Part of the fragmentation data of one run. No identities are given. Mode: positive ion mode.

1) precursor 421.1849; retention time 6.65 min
strong (>30%): 421.1886
medium (5-30%): 343.1541 361.1656 389.1614 329.1383 315.1589 301.1427 403.1730 283.1328 325.1431 311.1273 297.1480 377.1576 371.1503

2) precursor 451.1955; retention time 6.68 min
strong (>30%): 373.1674 313.1450 341.1404 433.1870 355.1568 327.1612 377.1557 331.1536 419.1727 299.1292 295.1341 327.1246 359.1504 271.1319

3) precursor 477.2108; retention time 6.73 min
strong (>30%): 477.2131
medium (5-30%): 459.2046 433.1816 381.1699 399.1798 445.1942 343.1545 417.1989 357.1677
weak (<5%): 417.1481 445.1479 339.1583 385.1649 311.1281

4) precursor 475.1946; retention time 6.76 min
strong (>30%): 475.1975
weak (<5%): 457.1796 443.1696 431.2097 397.1619 355.1538 415.1750 351.1587 337.1436 369.1692 429.1885 457.2356 341.1699 383.1837

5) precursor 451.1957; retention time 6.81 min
strong (>30%): 373.1667 355.1548 313.1443 341.1393 433.1851 419.1726 359.1516 327.1600 391.1776 299.1284 331.1544 295.1331 419.1213 267.1390

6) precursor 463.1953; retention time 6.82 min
strong (>30%): 463.1996
medium (5-30%): 385.1644 445.1791 325.1426
weak (<5%): 431.1709 343.1535 371.1481 403.1762 419.1624 367.1544 357.1707 353.1374 389.1611 339.1592

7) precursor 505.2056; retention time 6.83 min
strong (>30%): 505.2108
weak (<5%): 487.1908 473.1790 461.2222 459.1996 353.1367 381.1698 325.1418 367.1534 443.2034 167.0694 385.1666 395.1854 399.1811

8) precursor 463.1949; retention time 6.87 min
strong (>30%): 463.2006
medium (5-30%): 445.1809 325.1426 385.1649
weak (<5%): 431.1715 343.1539 403.1746 371.1491 367.1518 357.1699 339.1584 389.1566 417.1885 311.1266

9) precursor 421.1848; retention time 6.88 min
strong (>30%): 421.1872
medium (5-30%): 343.1556 329.1398 315.1605 361.1681 403.1720 389.1625 283.1334 297.1496 325.1447 371.1511 301.1449 311.1294 357.1726

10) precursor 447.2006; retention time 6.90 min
strong (>30%): 369.1724 387.1800 341.1770 429.1910 415.1767 337.1459 327.1608 403.1718 351.1620 355.1567 309.1501 313.1448 401.1959 323.1659

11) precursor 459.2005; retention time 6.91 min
strong (>30%): 441.1895 399.1808 353.1753 381.1646 339.1581 321.1477 427.1783 367.1903 367.1532 363.1590 399.1390 311.1275 325.1417 397.2004

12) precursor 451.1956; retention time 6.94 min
strong (>30%): 419.1703 373.1662 341.1399 313.1449 359.1508 433.1845 391.1794 331.1520 401.1578 295.1324 327.1605 405.1960 271.1321 377.1622

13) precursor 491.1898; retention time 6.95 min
strong (>30%): 491.1836
weak (<5%): 447.1981 473.1684 459.1544 459.2151 413.1973 473.2322 353.1382 445.2256 339.1599 429.1918 367.1552 371.1500 385.2016

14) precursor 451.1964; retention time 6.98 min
strong (>30%): 451.2019
medium (5-30%): 419.1718 373.1615 355.1538 341.1380 313.1432 359.1503 391.1807 317.1392
weak (<5%): 285.1475 433.1846 331.1524 407.1609 327.1547

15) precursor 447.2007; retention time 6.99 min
strong (>30%): 369.1721 387.1817 429.1891 341.1765 355.1555 415.1761 351.1620 383.1872 323.1661 327.1607 341.1404 309.1499 369.1342 387.1408

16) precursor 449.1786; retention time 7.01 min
strong (>30%): 449.1749
medium (5-30%): 417.1489 371.1477 371.1837
weak (<5%): 389.1548 431.2104 343.1549 357.1328 339.1609 405.1860 389.1975 311.1292 357.1659 311.1642

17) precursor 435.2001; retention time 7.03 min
strong (>30%): 357.1700 417.1926 375.1786 325.1430 297.1484 343.1546 403.1708 339.1593 361.1620 311.1638 403.1333 315.1587 329.1693 375.1464

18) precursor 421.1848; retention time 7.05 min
strong (>30%): 421.1865
medium (5-30%): 343.1547 361.1659 315.1594 389.1611 403.1717 329.1390 283.1328 357.1706 371.1505 375.1831 301.1444 255.1371 347.1512

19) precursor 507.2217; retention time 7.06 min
strong (>30%): 507.2144
medium (5-30%): 475.1648 463.1843 489.2120 429.1918 351.1609
weak (<5%): 369.1714 397.1647 401.1960 445.2213 167.0692 341.1379 475.2106 285.1110

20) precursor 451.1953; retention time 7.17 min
strong (>30%): 451.1996
medium (5-30%): 419.1711 373.1658 433.1829 391.1822 313.1437
weak (<5%): 355.1536 359.1503 327.1235 327.1602 341.1393 331.1515 299.1254 271.1321

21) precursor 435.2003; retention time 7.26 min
strong (>30%): 357.1706 339.1591 403.1758 417.1912 343.1540 361.1650 329.1748 297.1479 315.1592 283.1325 325.1433 403.1295 385.1650 311.1636

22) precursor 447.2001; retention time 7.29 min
strong (>30%): 387.1833 369.1719 429.1863 327.1606 415.1758 341.1761 355.1558 337.1450 351.1596 403.2155 309.1496 295.1334 323.1647 401.1957

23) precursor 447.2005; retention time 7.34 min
strong (>30%): 447.2057
medium (5-30%): 369.1704 429.1876
weak (<5%): 327.1593 415.1745 355.1508 341.1741 351.1591 387.1810 309.1484 355.1900 281.1543 337.1441 373.1629

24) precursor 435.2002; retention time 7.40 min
strong (>30%): 435.2063
medium (5-30%): 357.1704 403.1757 297.1487 315.1592 375.1823 325.1435 417.1875 339.1593 343.1541
weak (<5%): 329.1744 311.1639 385.1616 311.1279

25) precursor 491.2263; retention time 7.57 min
strong (>30%): 491.2290
medium (5-30%): 473.2174 459.1534 447.1932 413.1955 399.1844 371.1857 367.1903 325.1414 357.1698 339.1580 459.2046
weak (<5%): 395.1848 353.1758

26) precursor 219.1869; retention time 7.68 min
strong (>30%): 219.1865
weak (<5%): 159.1164 177.0903

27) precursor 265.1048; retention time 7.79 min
strong (>30%): 100.0752 265.1013
medium (5-30%): 72.0440

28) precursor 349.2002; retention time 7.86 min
strong (>30%): 349.2048 331.1896 221.1161 289.1419 257.1526 267.1206 317.1376
medium (5-30%): 303.1946 203.1058 229.1214 271.1320 243.1371 275.1620 247.0954

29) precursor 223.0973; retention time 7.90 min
strong (>30%): 217.0644 203.0485
medium (5-30%): 193.0644 195.1162 211.0537 187.0542 208.1245 195.0800 169.0640 189.0702 208.0885 221.0593 181.1012 165.0699

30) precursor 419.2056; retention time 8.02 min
strong (>30%): 419.2112
medium (5-30%): 265.1023 387.1810 341.1751 359.1859 401.1944 327.1601 359.1489 299.1639 345.1705 295.1693 313.1796 373.2024 341.1397

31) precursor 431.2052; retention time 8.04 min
strong (>30%): 431.2092
medium (5-30%): 371.1876 353.1761 413.1925 325.1815 339.1615 226.2159
weak (<5%): 399.1826 387.2165 311.1666 335.1650 311.1297 357.1723 353.2132

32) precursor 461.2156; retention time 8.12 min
strong (>30%): 383.1833 429.1888 443.1983 365.1788 355.1906 417.2298 351.1594 281.1548 327.1612 337.1805 323.1657 401.1970 313.1445 417.1891

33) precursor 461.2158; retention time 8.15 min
strong (>30%): 429.1904 443.2009 401.1975 369.1670 351.1605 337.1822 383.1839 355.1923 341.1768 299.1644 327.1601 309.1500 365.1755 341.1399

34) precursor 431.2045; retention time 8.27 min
strong (>30%): 431.2079
medium (5-30%): 371.1873 353.1762 399.1785 339.1607
weak (<5%): 357.1726 311.1659 413.1918 413.2373 325.1759 321.1488 371.1493 325.1432 283.1316

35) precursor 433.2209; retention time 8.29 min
strong (>30%): 355.1913 401.1548 373.2030 401.1980 337.1812 359.1880 309.1519 313.1441 373.1676 387.2181 415.2094 341.1381 323.1650 327.1606

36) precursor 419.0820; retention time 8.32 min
strong (>30%): 419.0821
weak (<5%): 404.0591 327.1609 359.1847 341.1771 401.1940 309.1505 387.1849

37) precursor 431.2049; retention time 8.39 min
strong (>30%): 431.2076
medium (5-30%): 339.1579 371.1855 399.1789 353.1742
weak (<5%): 311.1629 385.1998 413.1959 325.1797 353.2104 339.1953 367.1906 297.1480 293.1532

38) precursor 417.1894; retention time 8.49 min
strong (>30%): 417.1867
medium (5-30%): 357.1709
weak (<5%): 357.2031 339.1953 385.1645 373.1988 399.2198 385.1963 399.1781 325.1791 371.2204 297.1474 339.1581 343.1909

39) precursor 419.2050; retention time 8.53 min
strong (>30%): 419.2075
medium (5-30%): 341.1765 359.1877 387.1770 327.1601
weak (<5%): 401.1883 313.1490 313.1775 323.1677 281.1532 345.1725 408.0010 267.1388 299.1651

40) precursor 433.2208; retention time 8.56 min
strong (>30%): 355.1886 401.1967 373.2035 341.1753 313.1806 415.2120 295.1690 359.1870 323.1630 313.1446 327.1601 341.1382 327.1955 373.1657

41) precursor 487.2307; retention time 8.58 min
strong (>30%): 487.2369
medium (5-30%): 455.2072
weak (<5%): 427.2098 469.1852 409.1991 443.2432 367.1901 423.2180 353.1744 479.9979 321.1832 205.1216 381.2069 413.1972

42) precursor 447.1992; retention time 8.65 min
strong (>30%): 447.1937
weak (<5%): 369.2065 415.1700 403.2085 373.2003 387.1800 351.1963 369.1695 411.1776 401.2362 355.1896 355.1521 327.1601 327.1956

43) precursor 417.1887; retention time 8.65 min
strong (>30%): 417.1861
medium (5-30%): 339.1973 385.1620 399.2186 357.2072
weak (<5%): 357.1702 385.1989 373.1987 297.1519 407.9977 311.1653 339.1609 297.1791 367.1913

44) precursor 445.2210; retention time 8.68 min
strong (>30%): 445.2272
medium (5-30%): 353.1767 413.1962
weak (<5%): 427.2065 385.2003 367.1917 325.1814 339.1971 349.1801 307.1711 293.1535 409.2024 399.2191 401.2339

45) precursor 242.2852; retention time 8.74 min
strong (>30%): 242.2835
medium (5-30%): 242.1078 242.0721
weak (<5%): 242.0148 242.1600 241.1016

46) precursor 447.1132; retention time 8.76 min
strong (>30%): 447.1135
weak (<5%): 432.0884 403.2094 397.0164 411.1774 369.2080 415.1741 387.2180 355.1553 159.1171

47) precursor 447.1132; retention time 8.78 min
strong (>30%): 447.1132
weak (<5%): 432.0866

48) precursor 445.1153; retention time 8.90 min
strong (>30%): 445.1153
weak (<5%): 385.1996 430.0923 339.1561 367.1896 413.2009 307.1688 353.1754 311.1639 427.2123

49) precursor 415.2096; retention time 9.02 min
strong (>30%): 415.2101
medium (5-30%): 337.1784 383.1836
weak (<5%): 355.1901 355.1538 397.1969 295.1675 369.2060 323.1987 323.1633 397.2357 355.2247 309.1824 369.2426

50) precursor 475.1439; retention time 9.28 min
strong (>30%): 475.1436
weak (<5%): 460.1195 439.2091

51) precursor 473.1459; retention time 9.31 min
strong (>30%): 473.1475
weak (<5%): 429.2599 441.2234 437.2299 395.2194 339.1942 458.1223 423.2514 147.1152 281.1517 121.1000 227.1420 215.1054 133.1006

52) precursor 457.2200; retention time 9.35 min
strong (>30%): 457.2135
weak (<5%): 439.2469 413.2271 397.2356 175.1095 241.1207 227.1418 347.1624 177.0892 379.1875 337.1758 425.1921 379.2258 351.1921

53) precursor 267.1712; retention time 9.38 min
strong (>30%): 267.1736 98.9836
medium (5-30%): 239.1429 211.1313 249.1283 207.1016 207.1150 235.0925 239.1075 225.1260 221.1312 233.0363 211.1102 261.0322

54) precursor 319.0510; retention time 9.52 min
strong (>30%): 319.0503
weak (<5%): 245.1885 220.1233 259.1679 301.2168 287.2010 245.1527 287.1638 259.1318 231.1378 241.1944 291.1736 203.1053 301.1804

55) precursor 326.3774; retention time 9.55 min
strong (>30%): 326.3771
medium (5-30%): 326.1069
weak (<5%): 326.0120 325.0982

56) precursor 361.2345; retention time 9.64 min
strong (>30%): 361.2349
weak (<5%): 329.1744 301.1790 269.1528 283.1685 171.1160 333.1830 119.0846 255.1375 251.1421 329.2098 343.2249 273.1472 301.2142

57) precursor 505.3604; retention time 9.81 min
strong (>30%): 505.3590
medium (5-30%): 266.1718 247.1779
weak (<5%): 262.1761 469.2208 265.1887 132.1685 197.8375 473.2208 443.3500 96.0088 382.7695 219.9156 189.1252

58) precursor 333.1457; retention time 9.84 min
strong (>30%): 241.2704 259.1676 227.1064 91.0536 301.1788 119.0846 152.0245 305.1533 213.1271 201.0903 231.1380 255.1746 223.2717 287.1269

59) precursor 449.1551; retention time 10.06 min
strong (>30%): 421.1328 426.1381 133.0643 444.1493
medium (5-30%): 403.1223 383.0966 408.1244

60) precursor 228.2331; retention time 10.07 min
strong (>30%): 228.2316
weak (<5%): 175.1472

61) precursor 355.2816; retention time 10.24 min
strong (>30%): 355.2824 355.2453

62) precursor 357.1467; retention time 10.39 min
strong (>30%): 357.1460
weak (<5%): 325.2173

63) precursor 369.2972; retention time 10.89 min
strong (>30%): 369.2966
medium (5-30%): 368.4244 369.4273
weak (<5%): 368.3395

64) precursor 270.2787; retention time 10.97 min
strong (>30%): 270.0456
medium (5-30%): 270.2782 270.1290 270.3141
weak (<5%): 270.1010 270.2219 269.0330

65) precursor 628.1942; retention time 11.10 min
strong (>30%): 196.9265 89.0591 571.8504 532.8336 600.7215 525.7429 520.1168 112.9519 133.0853 308.1941 420.4188 51.0525 159.2082

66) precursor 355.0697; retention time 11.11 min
strong (>30%): 285.0085 355.0706 91.0596 91.0538 303.0190 268.9773
medium (5-30%): 286.9876 114.0694 73.0480 114.0774

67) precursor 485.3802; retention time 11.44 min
strong (>30%): 447.3405 405.2965
medium (5-30%): 329.1737 160.9821 441.2664 324.9625 421.3965 92.0255 326.7917 87.1210 316.3532 65.0527 208.0318 219.0378

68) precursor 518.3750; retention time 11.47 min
strong (>30%): 361.1909 417.2540
medium (5-30%): 473.3187 518.3704 305.1258 152.8453 161.1590 322.2609 368.8528 247.9349 149.8445 307.8486 174.0778 67.9107

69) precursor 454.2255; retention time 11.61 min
strong (>30%): 336.8011 386.1780 318.7902
medium (5-30%): 82.0064 156.0734 268.7298 179.9570 443.1823 361.8955 255.2868 103.0744 192.1155 77.9918

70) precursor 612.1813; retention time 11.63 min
strong (>30%): 357.0667 355.0688 239.0942 91.0568 356.0694 299.0608
medium (5-30%): 301.0583 167.0549 241.0912 285.0083 375.0772 420.9919 300.0614 240.0948

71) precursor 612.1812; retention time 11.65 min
strong (>30%): 357.0667 355.0686 239.0942 91.0568 299.0606 356.0693 301.0582 167.0548
medium (5-30%): 241.0912 285.0083 420.9916 240.0945 375.0772 300.0612

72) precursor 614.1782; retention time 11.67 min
strong (>30%): 357.0666 359.0644 358.0674 301.0582 241.0909 239.0943 91.0568
medium (5-30%): 287.0068 356.0697 167.0550 355.0699 305.0179 299.0601 375.0770

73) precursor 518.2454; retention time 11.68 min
strong (>30%): 376.3175 390.3332
medium (5-30%): 368.3511 336.3252

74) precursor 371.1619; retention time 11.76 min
strong (>30%): 371.1615
weak (<5%): 356.2387 259.0573 112.8681 64.9132 124.9551 298.2080 223.0779 342.2221 122.1210 364.6536 312.7971 305.8565 67.8939

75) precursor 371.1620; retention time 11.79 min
strong (>30%): 371.1614
weak (<5%): 342.2222 356.2374 338.7039 136.9066 81.9496 230.0205 158.9750 126.9082 154.0925 109.0471

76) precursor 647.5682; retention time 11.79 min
strong (>30%): 647.5671
weak (<5%): 519.3654 131.8313 114.0492 146.9786 65.9382 453.1123 509.6203 297.7343 191.1486

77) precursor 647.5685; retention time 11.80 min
strong (>30%): 647.5677
weak (<5%): 519.3633 247.0065 141.0158 586.9232 145.1060 58.8923 345.9705 69.9708 245.8511 167.8716 284.9788 330.1930 55.9398

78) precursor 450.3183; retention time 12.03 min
strong (>30%): 360.3225 450.3179
medium (5-30%): 358.3068 404.3118

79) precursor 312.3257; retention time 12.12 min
strong (>30%): 312.3267
weak (<5%): 73.0286 216.1965 88.0751

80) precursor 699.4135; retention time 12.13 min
strong (>30%): 699.4131 495.2623
medium (5-30%): 496.2653
weak (<5%): 536.2932 439.1995 513.2753

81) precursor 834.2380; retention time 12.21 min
strong (>30%): 299.0608 239.0943 355.0688 167.0549 357.0665 359.0276 301.0582 356.0696 300.0615 225.0421
medium (5-30%): 91.0569 361.0257 360.0279 240.0953

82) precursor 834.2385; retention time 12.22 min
strong (>30%): 299.0607 355.0687 239.0942 357.0666 167.0549 300.0612 356.0689 359.0271 301.0580
medium (5-30%): 225.0421 361.0245 91.0568 240.0949 360.0281

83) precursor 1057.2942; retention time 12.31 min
strong (>30%): 299.0609 239.0943 167.0551 355.0687 359.0274 300.0613 225.0425 360.0280 356.0690 361.0264 301.0589
medium (5-30%): 240.0945 357.0663 241.0919

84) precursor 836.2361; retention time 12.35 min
strong (>30%): 357.0664 301.0586 299.0607 239.0941 167.0549 300.0615 356.0680 355.0686 361.0250 241.0904 240.0939 91.0568 358.0665 225.0413

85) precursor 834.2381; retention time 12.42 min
strong (>30%): 299.0609 239.0941 355.0688 167.0549 357.0669 359.0273 301.0582 356.0693 300.0613 361.0251 91.0569
medium (5-30%): 225.0424 285.0088 240.0943

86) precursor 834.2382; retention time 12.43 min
strong (>30%): 299.0606 239.0941 355.0685 357.0665 167.0547 301.0582 359.0268 300.0611 356.0694 361.0248 91.0567
medium (5-30%): 225.0420 240.0947 285.0080

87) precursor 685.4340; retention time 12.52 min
strong (>30%): 685.4333
weak (<5%): 671.4098

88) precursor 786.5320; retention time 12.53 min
strong (>30%): 786.5359
medium (5-30%): 187.8205 467.0914 128.9852 186.9543 783.2620 472.8797 298.6899
weak (<5%): 205.1641 169.9688

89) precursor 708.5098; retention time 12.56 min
strong (>30%): 551.3265 495.2646 607.3876
medium (5-30%): 439.2042 227.2009
weak (<5%): 663.4622

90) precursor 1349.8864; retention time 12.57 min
strong (>30%): 686.4366 685.4329 687.4406

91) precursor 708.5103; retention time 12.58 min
strong (>30%): 495.2636 551.3262 607.3881
medium (5-30%): 439.2048

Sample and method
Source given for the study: environmental samples
Acquired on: Q Exactive
Material: deep seawater dissolved organic matter
Setting: Eastern Tropical North Pacific, deep water (>500 m)
Dataset: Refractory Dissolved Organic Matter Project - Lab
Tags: dissolved organic matter
